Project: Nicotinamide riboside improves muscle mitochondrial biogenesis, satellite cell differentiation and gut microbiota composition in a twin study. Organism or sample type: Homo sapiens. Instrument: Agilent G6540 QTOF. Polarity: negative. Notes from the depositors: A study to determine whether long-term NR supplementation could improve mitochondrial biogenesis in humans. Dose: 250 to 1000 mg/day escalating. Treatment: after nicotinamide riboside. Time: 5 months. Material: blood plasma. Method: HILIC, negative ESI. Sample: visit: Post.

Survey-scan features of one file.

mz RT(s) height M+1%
416.996 6 1.6e3 -
472.993 7 1.3e3 -
360.996 9 1.3e3 -
488.993 9 1.3e3 -
356.992 10 1.6e3 -
318.986 13 1.5e3 -
500.995 17 1.3e3 -
557.003 18 1.3e3 -
454.995 21 1.4e3 -
338.991 22 1.3e3 -
1205.240 24 2.4e3 -
1269.244 24 1.9e3 -
1149.240 25 5.5e4 37
1213.252 25 4.5e4 41
1277.265 25 3.8e4 42
1341.277 25 3.2e4 41
1405.289 25 2.5e4 48
1469.302 25 2.0e4 48
1533.314 25 1.6e4 48
1597.328 25 1.1e4 54
1255.266 25 4.1e3 49
1319.277 25 4.0e3 -
1113.256 25 3.6e3 -
1383.291 25 3.1e3 -
1177.267 25 2.6e3 -
1241.279 25 2.0e3 -
1575.334 25 1.7e3 -
1511.317 25 1.7e3 -
701.154 26 2.0e5 23
765.166 26 1.9e5 24
829.179 26 1.7e5 25
637.141 26 1.6e5 19
893.191 26 1.3e5 28
957.203 26 9.9e4 31
1021.216 26 7.7e4 33
1085.228 26 6.8e4 35
573.129 26 6.6e4 20
743.166 26 1.7e4 -
807.178 26 1.5e4 29
871.191 26 1.2e4 -
935.202 26 1.0e4 38
833.153 26 9.2e3 -
793.194 26 7.9e3 -
729.183 26 7.6e3 -
827.162 26 7.6e3 -
999.217 26 7.5e3 -
857.207 26 7.3e3 -
665.171 26 6.7e3 -
1063.227 26 6.2e3 40
921.222 26 5.5e3 -
699.137 26 5.5e3 -
891.173 26 5.3e3 -
1127.240 26 5.3e3 41
1019.199 26 5.2e3 -
985.232 26 5.1e3 -
955.186 26 4.9e3 -
1191.252 26 4.9e3 39
1049.243 26 4.1e3 -
635.125 26 3.8e3 -
1083.210 26 3.5e3 -
1147.224 26 2.9e3 -
685.122 26 2.6e3 -
621.109 26 2.5e3 -
679.152 26 1.8e4 -
615.140 26 1.6e4 -
509.116 26 1.1e4 -
551.126 26 1.0e4 -
633.145 26 2.8e3 -
430.997 26 1.8e3 -
598.999 26 1.8e3 -
444.997 26 1.5e3 -
452.992 26 1.5e3 -
254.990 26 1.5e3 -
320.996 26 1.4e3 -
292.989 26 1.4e3 -
747.004 26 1.3e3 -
583.256 27 9.0e4 34
440.998 27 2.1e3 -
590.999 27 1.8e3 -
366.999 27 1.7e3 -
262.994 27 1.7e3 -
512.999 27 1.6e3 -
450.995 27 1.6e3 -
677.004 27 1.6e3 -
412.996 27 1.6e3 -
426.993 27 1.5e3 -
655.003 27 1.5e3 -
398.999 27 1.5e3 -
569.000 27 1.5e3 -
582.999 27 1.5e3 -
250.994 27 1.4e3 -
681.004 27 1.4e3 -
661.003 27 1.4e3 -
348.993 27 1.4e3 -
608.999 27 1.4e3 -
715.005 27 1.3e3 -
274.994 27 1.3e3 -
727.006 27 1.3e3 -
252.991 27 1.3e3 -
192.991 27 1.3e3 -
